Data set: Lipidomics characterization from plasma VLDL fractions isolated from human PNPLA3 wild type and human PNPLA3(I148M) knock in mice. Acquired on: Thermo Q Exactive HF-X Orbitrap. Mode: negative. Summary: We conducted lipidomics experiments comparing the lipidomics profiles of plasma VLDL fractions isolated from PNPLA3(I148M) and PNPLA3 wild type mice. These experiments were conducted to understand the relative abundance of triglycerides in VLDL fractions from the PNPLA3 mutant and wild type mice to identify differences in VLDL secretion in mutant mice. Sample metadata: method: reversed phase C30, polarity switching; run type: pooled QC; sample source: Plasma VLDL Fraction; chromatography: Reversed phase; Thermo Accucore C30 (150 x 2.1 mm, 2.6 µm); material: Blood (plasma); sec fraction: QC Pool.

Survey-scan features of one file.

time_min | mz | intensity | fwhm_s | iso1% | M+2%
24.48 | 486.4233 | 8.5e4 | 6 | - | -
24.48 | 403.1586 | 7.7e4 | 6 | - | -
24.49 | 317.0967 | 1.6e5 | 24 | - | -
24.49 | 458.8947 | 1.1e5 | 37 | - | -
24.49 | 344.0908 | 1.0e5 | 25 | - | -
24.49 | 482.4661 | 8.9e4 | 7 | - | -
24.49 | 508.8932 | 8.7e4 | 7 | - | -
24.49 | 264.0949 | 7.4e4 | 11 | - | -
24.51 | 667.6240 | 2.2e5 | 110 | - | -
24.51 | 287.0695 | 1.4e5 | 39 | - | -
24.51 | 779.7504 | 8.2e4 | 12 | - | -
24.52 | 213.0990 | 7.5e4 | 8 | - | -
24.52 | 300.9762 | 6.6e4 | 11 | - | -
24.54 | 696.6583 | 1.4e5 | 107 | - | -
24.55 | 472.9360 | 1.2e5 | 10 | - | -
24.55 | 262.1236 | 1.0e5 | 18 | - | -
24.55 | 578.8700 | 9.8e4 | 20 | - | -
24.55 | 579.5725 | 8.6e4 | 8 | - | -
24.55 | 327.0927 | 7.9e4 | 11 | - | -
24.55 | 646.8572 | 6.2e4 | 8 | - | -
24.57 | 529.4714 | 9.1e4 | 11 | - | -
24.58 | 264.9343 | 1.0e5 | 12 | - | -
24.58 | 248.8266 | 9.5e4 | 10 | - | -
24.60 | 500.9063 | 1.1e5 | 31 | - | -
24.60 | 375.1642 | 1.0e5 | 6 | - | -
24.60 | 269.1399 | 9.1e4 | 21 | - | -
24.60 | 208.0726 | 7.0e4 | 4 | - | -
24.61 | 500.4389 | 2.7e5 | 148 | - | -
24.61 | 224.8907 | 1.6e5 | 11 | - | -
24.61 | 852.9643 | 1.3e5 | 31 | - | -
24.61 | 249.1497 | 1.1e5 | 23 | - | -
24.63 | 668.6272 | 1.2e5 | 56 | - | -
24.63 | 294.9532 | 1.2e5 | 10 | - | -
24.63 | 219.0983 | 9.2e4 | 19 | - | -
24.63 | 506.8717 | 7.3e4 | 4 | - | -
24.64 | 243.0603 | 1.2e5 | 99 | - | -
24.64 | 586.8378 | 1.1e5 | 24 | - | -
24.64 | 570.8898 | 1.0e5 | 20 | - | -
24.64 | 724.6902 | 1.0e5 | 14 | - | -
24.64 | 231.0484 | 9.0e4 | 23 | - | -
24.64 | 399.9598 | 8.5e4 | 16 | - | -
24.64 | 304.1265 | 8.5e4 | 6 | - | -
24.64 | 202.9177 | 8.1e4 | 18 | - | -
24.64 | 618.8673 | 7.9e4 | 6 | - | -
24.65 | 221.1545 | 1.4e5 | 11 | - | -
24.65 | 454.4353 | 1.1e5 | 26 | - | -
24.65 | 258.1211 | 7.3e4 | 4 | - | -
24.67 | 625.5769 | 1.1e5 | 33 | - | -
24.67 | 314.1088 | 9.4e4 | 20 | - | -
24.67 | 249.0229 | 9.4e4 | 11 | - | -
24.67 | 361.1482 | 6.4e4 | 5 | - | -
24.68 | 428.1015 | 1.1e5 | 39 | - | -
24.68 | 267.0104 | 9.4e4 | 5 | - | -
24.68 | 584.9059 | 8.1e4 | 7 | - | -
24.71 | 286.1160 | 1.1e5 | 14 | - | -
24.71 | 365.1347 | 7.5e4 | 12 | - | -
24.73 | 262.0750 | 1.4e5 | 6 | - | -
24.73 | 511.4738 | 1.2e5 | 32 | - | -
24.73 | 736.5859 | 1.1e5 | 18 | - | -
24.74 | 346.8718 | 1.4e5 | 7 | - | -
24.74 | 341.1082 | 1.0e5 | 18 | - | -
24.74 | 439.8890 | 9.7e4 | 28 | - | -
24.74 | 646.8566 | 7.3e4 | 9 | - | -
24.76 | 572.8876 | 1.3e5 | 40 | - | -
24.76 | 838.9487 | 1.2e5 | 80 | - | -
24.76 | 539.5050 | 8.0e4 | 11 | - | -
24.77 | 542.4858 | 1.1e5 | 8 | - | -
24.77 | 219.0982 | 1.0e5 | 10 | - | -
24.77 | 556.8713 | 9.4e4 | 22 | - | -
24.77 | 285.9675 | 8.1e4 | 7 | - | -
24.79 | 313.0465 | 1.2e5 | 36 | - | -
24.79 | 492.8564 | 9.6e4 | 14 | - | -
24.79 | 358.0867 | 9.4e4 | 13 | - | -
24.79 | 250.9644 | 8.4e4 | 6 | - | -
24.79 | 702.5881 | 8.1e4 | 10 | - | -
24.79 | 212.9104 | 7.4e4 | 7 | - | -
24.79 | 507.8760 | 6.7e4 | 4 | - | -
24.80 | 510.8820 | 1.3e5 | 25 | - | -
24.80 | 248.7299 | 1.3e5 | 43 | - | -
24.80 | 468.4510 | 1.0e5 | 17 | - | -
24.82 | 236.1056 | 1.1e5 | 18 | - | -
24.82 | 276.1035 | 9.1e4 | 24 | - | -
24.82 | 249.2138 | 8.9e4 | 4 | - | -
24.82 | 421.9425 | 7.3e4 | 9 | - | -
24.83 | 317.9653 | 7.9e4 | 9 | - | -
24.84 | 403.0929 | 2.6e5 | 56 | - | -
24.84 | 852.9648 | 1.2e5 | 26 | - | -
24.84 | 290.1106 | 8.6e4 | 11 | - | -
24.84 | 565.5565 | 8.0e4 | 18 | - | -
24.84 | 529.4724 | 7.9e4 | 10 | - | -
24.84 | 399.1501 | 7.7e4 | 7 | - | -
24.84 | 586.9033 | 6.7e4 | 9 | - | -
24.86 | 249.0022 | 2.6e5 | 5 | - | -
24.86 | 212.9789 | 2.4e5 | 68 | - | -
24.86 | 294.9822 | 2.3e5 | 147 | - | -
24.86 | 262.9895 | 1.1e5 | 27 | - | -
24.86 | 249.0231 | 1.1e5 | 7 | - | -
24.86 | 246.1210 | 9.9e4 | 7 | - | -
24.87 | 695.6553 | 2.3e5 | 144 | - | -
24.87 | 333.9384 | 1.1e5 | 8 | - | -
24.87 | 262.1237 | 9.3e4 | 13 | - | -
24.87 | 331.1127 | 7.8e4 | 11 | - | -
24.89 | 257.1253 | 1.0e5 | 11 | - | -
24.89 | 399.9601 | 9.6e4 | 16 | - | -
24.89 | 514.9215 | 9.4e4 | 28 | - | -
24.89 | 383.1187 | 7.2e4 | 10 | - | -
24.90 | 385.9391 | 1.2e5 | 35 | - | -
24.90 | 570.8901 | 8.3e4 | 11 | - | -
24.92 | 264.9343 | 9.0e4 | 16 | - | -
24.93 | 255.1095 | 9.5e4 | 15 | - | -
24.93 | 653.6089 | 9.5e4 | 7 | - | -
24.93 | 486.9518 | 6.5e4 | 6 | - | -
24.95 | 249.0040 | 2.7e5 | 9 | - | -
24.95 | 386.1299 | 1.3e5 | 19 | - | -
24.95 | 229.1309 | 6.6e4 | 6 | - | -
24.96 | 247.0939 | 1.1e5 | 26 | - | -
24.96 | 793.6305 | 9.1e4 | 6 | - | -
24.96 | 225.8969 | 8.5e4 | 10 | - | -
24.98 | 594.9636 | 1.6e5 | 24 | - | -
24.98 | 713.6216 | 1.1e5 | 7 | - | -
24.98 | 756.9459 | 9.7e4 | 23 | - | -
24.98 | 394.9767 | 7.6e4 | 10 | - | -
24.99 | 200.9190 | 1.1e5 | 25 | - | -
24.99 | 269.1400 | 9.5e4 | 19 | - | -
25.00 | 224.8905 | 1.9e5 | 12 | - | -
25.00 | 779.7488 | 1.2e5 | 9 | - | -
25.02 | 230.0412 | 1.1e5 | 28 | - | -
25.02 | 656.9483 | 9.5e4 | 4 | - | -
25.03 | 457.3888 | 1.7e5 | 47 | - | -
25.03 | 762.6022 | 1.5e5 | 47 | - | -
25.03 | 247.7958 | 9.9e4 | 24 | - | -
25.03 | 551.5415 | 8.3e4 | 6 | - | -
25.03 | 457.1672 | 7.6e4 | 10 | - | -
25.03 | 237.0875 | 6.7e4 | 8 | - | -
25.06 | 588.8347 | 9.3e4 | 7 | - | -
25.06 | 472.9358 | 8.6e4 | 9 | - | -
25.06 | 315.1425 | 6.7e4 | 6 | - | -
25.08 | 227.1151 | 9.6e4 | 5 | - | -
25.08 | 565.5564 | 7.9e4 | 10 | - | -
25.08 | 535.9356 | 7.8e4 | 12 | - | -
25.09 | 248.8291 | 1.2e5 | 32 | - | -
25.09 | 702.5880 | 7.9e4 | 11 | - | -
25.09 | 225.8968 | 6.6e4 | 3 | - | -
25.11 | 544.9669 | 1.1e5 | 54 | - | -
25.11 | 249.1172 | 1.0e5 | 48 | - | -
25.11 | 713.6204 | 9.4e4 | 5 | - | -
25.11 | 213.0990 | 9.4e4 | 46 | - | -
25.11 | 606.8483 | 8.8e4 | 29 | - | -
25.11 | 696.6583 | 8.3e4 | 11 | - | -
25.11 | 264.0948 | 7.6e4 | 7 | - | -
25.12 | 414.1246 | 1.2e5 | 21 | - | -
25.14 | 597.5453 | 1.0e5 | 11 | - | -
25.14 | 454.4353 | 1.0e5 | 4 | - | -
25.14 | 236.1056 | 1.0e5 | 3 | - | -
25.14 | 500.9065 | 9.4e4 | 8 | - | -
25.14 | 460.8920 | 8.9e4 | 8 | - | -
25.14 | 231.0483 | 8.0e4 | 18 | - | -
25.15 | 292.0903 | 1.2e5 | 42 | - | -
25.15 | 346.8722 | 1.2e5 | 13 | - | -
25.15 | 241.0946 | 1.1e5 | 46 | - | -
25.15 | 262.9895 | 1.1e5 | 14 | - | -
25.15 | 586.8384 | 8.9e4 | 9 | - | -
25.15 | 574.8847 | 8.5e4 | 7 | - | -
25.17 | 751.7178 | 1.3e5 | 34 | - | -
25.17 | 838.9485 | 1.3e5 | 27 | - | -
25.17 | 442.8944 | 1.2e5 | 21 | - | -
25.17 | 542.4860 | 1.1e5 | 15 | - | -
25.17 | 250.9643 | 9.7e4 | 11 | - | -
25.17 | 736.5853 | 9.0e4 | 9 | - | -
25.17 | 219.0982 | 9.0e4 | 16 | - | -
25.17 | 525.4711 | 8.0e4 | 8 | - | -
25.17 | 710.6507 | 7.4e4 | 9 | - | -
25.17 | 400.1081 | 6.9e4 | 30 | - | -
25.18 | 249.1496 | 1.0e5 | 7 | - | -
25.20 | 348.8697 | 1.1e5 | 9 | - | -
25.20 | 458.8943 | 9.7e4 | 8 | - | -
25.20 | 344.0908 | 8.6e4 | 13 | - | -
25.20 | 542.8547 | 7.3e4 | 9 | - | -
25.20 | 919.9061 | 6.8e4 | 6 | - | -
25.21 | 570.8898 | 8.0e4 | 12 | - | -
25.22 | 224.8949 | 1.7e5 | 30 | - | -
25.22 | 273.1205 | 1.3e5 | 102 | - | -
25.22 | 536.8640 | 1.1e5 | 18 | - | -
25.22 | 468.4507 | 9.5e4 | 13 | - | -
25.22 | 325.0340 | 7.1e4 | 5 | - | -
25.22 | 724.6896 | 6.8e4 | 5 | - | -
25.24 | 248.9492 | 2.1e5 | 6 | - | -
25.24 | 498.7849 | 1.2e5 | 9 | - | -
25.24 | 301.5255 | 8.2e4 | 40 | - | -
25.24 | 385.9391 | 8.2e4 | 9 | - | -
25.24 | 236.1056 | 7.2e4 | 5 | - | -
25.24 | 339.2003 | 6.3e4 | 3 | - | -
25.25 | 225.8969 | 9.5e4 | 12 | - | -
25.25 | 719.5865 | 8.1e4 | 10 | - | -
25.27 | 482.4660 | 7.1e4 | 4 | - | -
25.28 | 262.0750 | 2.6e5 | 15 | - | -
25.28 | 202.9178 | 9.1e4 | 43 | - | -
25.28 | 510.8818 | 8.1e4 | 8 | - | -
25.28 | 334.9973 | 6.5e4 | 6 | - | -
25.30 | 586.9031 | 8.1e4 | 8 | - | -
